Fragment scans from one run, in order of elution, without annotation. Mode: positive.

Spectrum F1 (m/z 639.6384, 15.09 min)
m=133.044 h=120
m=311.311 h=357
m=329.318 h=809
m=367.128 h=131
m=371.311 h=283
m=387.306 h=241
m=507.316 h=995
m=508.318 h=309
m=579.688 h=136
m=605.425 h=999
m=606.426 h=381
m=607.425 h=219
m=623.439 h=239
m=625.443 h=121

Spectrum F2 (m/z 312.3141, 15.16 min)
m=133.094 h=182
m=178.002 h=136
m=185.890 h=151
m=186.948 h=138
m=225.863 h=176
m=235.863 h=138
m=250.896 h=306
m=253.857 h=140
m=256.259 h=999
m=265.857 h=285
m=267.853 h=172
m=270.277 h=151
m=272.878 h=147
m=285.866 h=142

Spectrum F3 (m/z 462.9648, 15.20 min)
m=195.952 h=349
m=311.861 h=435
m=338.186 h=999
m=369.855 h=259
m=379.783 h=262
m=384.193 h=317
m=386.718 h=262
m=403.210 h=259
m=406.791 h=337
m=408.159 h=345
m=413.806 h=419
m=420.756 h=341
m=425.220 h=854
m=443.230 h=803

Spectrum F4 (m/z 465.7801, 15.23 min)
m=215.971 h=583
m=233.174 h=397
m=310.153 h=445
m=338.188 h=999
m=339.188 h=392
m=347.901 h=382
m=382.792 h=430
m=384.193 h=483
m=391.851 h=406
m=403.816 h=354
m=423.695 h=359
m=425.218 h=922
m=426.225 h=449
m=443.228 h=583

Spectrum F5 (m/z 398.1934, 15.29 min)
m=197.960 h=475
m=217.007 h=412
m=232.093 h=545
m=238.962 h=426
m=253.993 h=475
m=272.003 h=405
m=273.794 h=468
m=298.848 h=405
m=310.003 h=503
m=310.153 h=657
m=318.886 h=405
m=335.188 h=468
m=356.064 h=999
m=381.348 h=426

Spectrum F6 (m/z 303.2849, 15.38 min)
m=128.865 h=285
m=156.872 h=224
m=166.868 h=207
m=172.856 h=999
m=173.860 h=187
m=176.922 h=238
m=179.875 h=182
m=190.866 h=263
m=191.876 h=263
m=198.872 h=185
m=199.866 h=227
m=200.862 h=358
m=228.866 h=235
m=250.832 h=210

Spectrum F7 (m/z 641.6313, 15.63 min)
m=149.039 h=484
m=157.134 h=519
m=209.005 h=372
m=291.120 h=390
m=309.295 h=372
m=311.309 h=999
m=312.312 h=479
m=329.320 h=784
m=330.324 h=448
m=508.314 h=372
m=509.317 h=475
m=606.429 h=381
m=607.422 h=614
m=639.626 h=372

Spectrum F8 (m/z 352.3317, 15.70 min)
m=127.087 h=182
m=199.182 h=112
m=227.213 h=109
m=241.229 h=109
m=255.244 h=109
m=259.242 h=127
m=281.263 h=117
m=283.277 h=177
m=309.293 h=168
m=310.290 h=95
m=311.309 h=999
m=312.312 h=345
m=329.320 h=526
m=330.324 h=121

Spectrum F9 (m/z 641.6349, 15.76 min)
m=127.086 h=205
m=149.039 h=179
m=155.119 h=160
m=171.150 h=269
m=187.146 h=226
m=199.183 h=163
m=307.121 h=229
m=311.310 h=999
m=312.310 h=603
m=325.128 h=207
m=329.320 h=721
m=508.316 h=160
m=605.425 h=410
m=606.421 h=160

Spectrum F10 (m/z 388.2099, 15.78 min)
m=149.017 h=999
m=165.015 h=239
m=214.013 h=198
m=231.044 h=194
m=235.113 h=219
m=279.151 h=278
m=300.032 h=205
m=302.799 h=208
m=303.933 h=222
m=307.155 h=212
m=315.867 h=225
m=342.060 h=229
m=345.366 h=201
m=385.307 h=198

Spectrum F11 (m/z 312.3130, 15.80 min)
m=223.844 h=639
m=226.825 h=491
m=233.028 h=420
m=234.076 h=396
m=249.861 h=620
m=254.865 h=780
m=254.899 h=479
m=255.827 h=987
m=256.260 h=999
m=268.906 h=650
m=272.875 h=745
m=279.228 h=644
m=282.890 h=449
m=282.948 h=396

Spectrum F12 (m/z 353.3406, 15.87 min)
m=127.086 h=62
m=199.183 h=33
m=213.197 h=40
m=227.213 h=39
m=241.230 h=52
m=255.245 h=35
m=283.275 h=31
m=309.293 h=83
m=311.309 h=999
m=312.313 h=269
m=313.313 h=31
m=329.320 h=614
m=330.323 h=156
m=353.339 h=110

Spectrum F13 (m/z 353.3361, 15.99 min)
m=157.104 h=984
m=160.981 h=782
m=168.928 h=854
m=172.149 h=840
m=200.860 h=825
m=201.157 h=825
m=224.067 h=796
m=227.126 h=840
m=227.211 h=854
m=228.103 h=796
m=230.887 h=811
m=232.766 h=999
m=249.008 h=927
m=283.206 h=796

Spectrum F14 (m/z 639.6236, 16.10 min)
m=119.029 h=236
m=133.045 h=310
m=157.136 h=207
m=175.147 h=386
m=187.143 h=189
m=195.988 h=144
m=309.295 h=144
m=311.308 h=999
m=312.313 h=174
m=329.321 h=648
m=507.318 h=275
m=508.314 h=140
m=605.422 h=334
m=607.418 h=172

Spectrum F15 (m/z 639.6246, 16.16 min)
m=269.260 h=30
m=311.311 h=60
m=312.309 h=49
m=329.318 h=82
m=371.312 h=67
m=507.315 h=134
m=508.316 h=97
m=509.313 h=36
m=605.426 h=199
m=606.426 h=81
m=607.427 h=94
m=608.423 h=39
m=623.441 h=44
m=639.628 h=999

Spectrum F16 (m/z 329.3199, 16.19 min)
m=128.086 h=179
m=151.142 h=236
m=243.868 h=166
m=244.796 h=148
m=248.830 h=195
m=248.854 h=156
m=254.865 h=293
m=263.860 h=244
m=284.846 h=164
m=285.275 h=999
m=285.814 h=153
m=286.278 h=527
m=303.284 h=208
m=311.309 h=579

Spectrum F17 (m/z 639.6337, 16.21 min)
m=119.028 h=481
m=127.086 h=221
m=149.036 h=313
m=171.150 h=309
m=255.246 h=243
m=292.125 h=195
m=311.310 h=999
m=312.314 h=261
m=313.288 h=239
m=329.318 h=233
m=330.325 h=227
m=507.315 h=483
m=605.426 h=329
m=606.431 h=195

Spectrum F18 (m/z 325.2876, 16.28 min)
m=157.118 h=200
m=183.097 h=626
m=222.872 h=219
m=242.797 h=435
m=262.949 h=204
m=267.264 h=413
m=279.089 h=604
m=282.892 h=237
m=283.823 h=219
m=285.276 h=999
m=286.279 h=314
m=303.287 h=234
m=309.987 h=197
m=325.287 h=398

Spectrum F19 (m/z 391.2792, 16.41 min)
m=149.017 h=999
m=149.991 h=146
m=182.944 h=144
m=217.056 h=136
m=217.854 h=160
m=219.006 h=133
m=237.863 h=136
m=272.914 h=157
m=281.120 h=133
m=283.020 h=133
m=286.800 h=139
m=306.761 h=165
m=311.164 h=149
m=333.851 h=136

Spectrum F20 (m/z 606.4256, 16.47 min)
m=182.067 h=406
m=211.065 h=398
m=213.832 h=562
m=238.999 h=999
m=253.016 h=913
m=333.782 h=468
m=366.003 h=453
m=376.806 h=453
m=414.722 h=437
m=431.830 h=406
m=454.705 h=390
m=467.707 h=421
m=472.756 h=406
m=549.373 h=492

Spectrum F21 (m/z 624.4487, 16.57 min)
m=202.926 h=116
m=205.156 h=100
m=371.096 h=139
m=442.905 h=113
m=507.316 h=446
m=508.319 h=382
m=513.768 h=107
m=537.160 h=93
m=549.982 h=95
m=555.753 h=102
m=605.428 h=819
m=606.429 h=999
m=607.427 h=257
m=608.424 h=219

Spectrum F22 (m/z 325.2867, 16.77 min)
m=136.924 h=246
m=162.828 h=229
m=172.858 h=229
m=185.886 h=242
m=201.040 h=268
m=205.833 h=303
m=217.840 h=242
m=225.799 h=246
m=226.803 h=225
m=230.883 h=225
m=235.175 h=246
m=246.892 h=225
m=279.089 h=999
m=286.914 h=255

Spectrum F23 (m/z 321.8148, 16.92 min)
m=141.952 h=429
m=172.863 h=239
m=175.124 h=444
m=183.005 h=231
m=191.980 h=276
m=200.098 h=235
m=226.057 h=231
m=237.860 h=272
m=242.792 h=227
m=275.881 h=291
m=277.891 h=224
m=279.090 h=999
m=285.277 h=902
m=289.200 h=280

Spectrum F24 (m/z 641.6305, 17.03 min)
m=133.043 h=32
m=311.310 h=97
m=329.321 h=88
m=371.314 h=48
m=507.315 h=99
m=508.321 h=50
m=605.426 h=110
m=606.426 h=119
m=607.424 h=49
m=639.629 h=999
m=641.633 h=180

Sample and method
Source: Aspergillus terreus
Mass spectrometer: impact II
Study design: Aspergillus terreus NIH2624 was cultured in different media (AF6, YPD, EG:JM) to profile its metabolites. The design compares metabolite profiles across growth media.
Sample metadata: extract: ethyl acetate; medium: YPD; strain: NIH2624; method: impact II
Title: Aspergillus terreus NIH2624 in different media
Keywords: Aspergillus terreus NIH2624, Aspergillus
